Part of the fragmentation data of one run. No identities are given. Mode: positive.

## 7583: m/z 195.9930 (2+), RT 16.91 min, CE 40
BIG PEAKS: m/z 102.9478 125.9642 155.9744 178.9900
MID-SIZE PEAKS: m/z 51.9404 62.8615 63.9543 68.9429 85.9457 102.4733 127.9108 143.9748

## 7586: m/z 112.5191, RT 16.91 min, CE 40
BIG PEAKS: m/z 98.0072
MID-SIZE PEAKS: m/z 88.5034 89.0018
SMALL PEAKS: m/z 50.3523 51.6677 56.8854 83.4350 100.5100

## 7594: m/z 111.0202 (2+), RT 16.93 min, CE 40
BIG PEAKS: m/z 88.0040 97.0097
SMALL PEAKS: m/z 66.0421 103.0514 115.9638 116.9719 124.9230 142.2548 147.2475

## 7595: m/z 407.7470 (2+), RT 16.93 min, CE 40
BIG PEAKS: m/z 86.0963 124.9996 184.0733 478.3294
MID-SIZE PEAKS: m/z 71.0731 131.0007 174.9895 796.9366
SMALL PEAKS: m/z 100.0838 111.0306 136.0591 146.3191 245.8566 343.5976 384.1312 393.3676

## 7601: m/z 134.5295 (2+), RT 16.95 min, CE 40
BIG PEAKS: m/z 90.0007 99.0059 100.0057
MID-SIZE PEAKS: m/z 91.0006 101.5085 102.5082 110.5138 119.9571
SMALL PEAKS: m/z 94.0398 94.0650 99.5078 102.0104 107.0604 108.0115 108.0556 109.0109 111.5137 113.0168 114.0166 120.9648 121.9565 122.9644 137.9673 139.9672 142.9730 160.9832

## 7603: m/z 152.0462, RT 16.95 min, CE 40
BIG PEAKS: m/z 88.0042 97.0095
MID-SIZE PEAKS: m/z 89.0020 98.0072 111.0201 115.9638 133.9744
SMALL PEAKS: m/z 57.9352 78.9988 100.0140 106.0146 107.0123 109.0193 112.0177 116.9719 117.9594 118.9672 135.9697 138.9797

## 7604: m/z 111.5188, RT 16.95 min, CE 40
BIG PEAKS: m/z 88.0044 97.0093
MID-SIZE PEAKS: m/z 98.0073
SMALL PEAKS: m/z 89.0023 106.0155

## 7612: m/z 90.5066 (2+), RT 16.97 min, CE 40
BIG PEAKS: m/z 58.5346 61.9510 63.9592 67.5525

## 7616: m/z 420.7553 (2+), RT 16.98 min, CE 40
BIG PEAKS: m/z 86.0965 184.0730
MID-SIZE PEAKS: m/z 67.0539 142.8207 150.9020 163.0163 189.0058 222.8622 255.8752 326.1339 478.3222 504.3415 646.7991
SMALL PEAKS: m/z 62.2533 124.9997 159.7401 214.6588 317.1505

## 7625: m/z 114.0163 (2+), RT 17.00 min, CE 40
BIG PEAKS: m/z 74.0600 91.0008 100.0062
MID-SIZE PEAKS: m/z 71.0291 99.0060 101.5086 119.9572
SMALL PEAKS: m/z 60.0448 60.1418 60.4928 63.3037 65.8846 71.1129 183.0103

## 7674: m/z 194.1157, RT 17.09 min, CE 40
BIG PEAKS: m/z 115.0377 121.0199 124.0874 151.9899

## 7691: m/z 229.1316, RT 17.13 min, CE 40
BIG PEAKS: m/z 187.0974 188.1050
MID-SIZE PEAKS: m/z 65.0262 147.0792
SMALL PEAKS: m/z 106.0524 158.1465 165.0891 213.8017

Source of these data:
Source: Canis lupus familiaris
Acquired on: Thermo Q Exactive Orbitrap
Material: serum
Sample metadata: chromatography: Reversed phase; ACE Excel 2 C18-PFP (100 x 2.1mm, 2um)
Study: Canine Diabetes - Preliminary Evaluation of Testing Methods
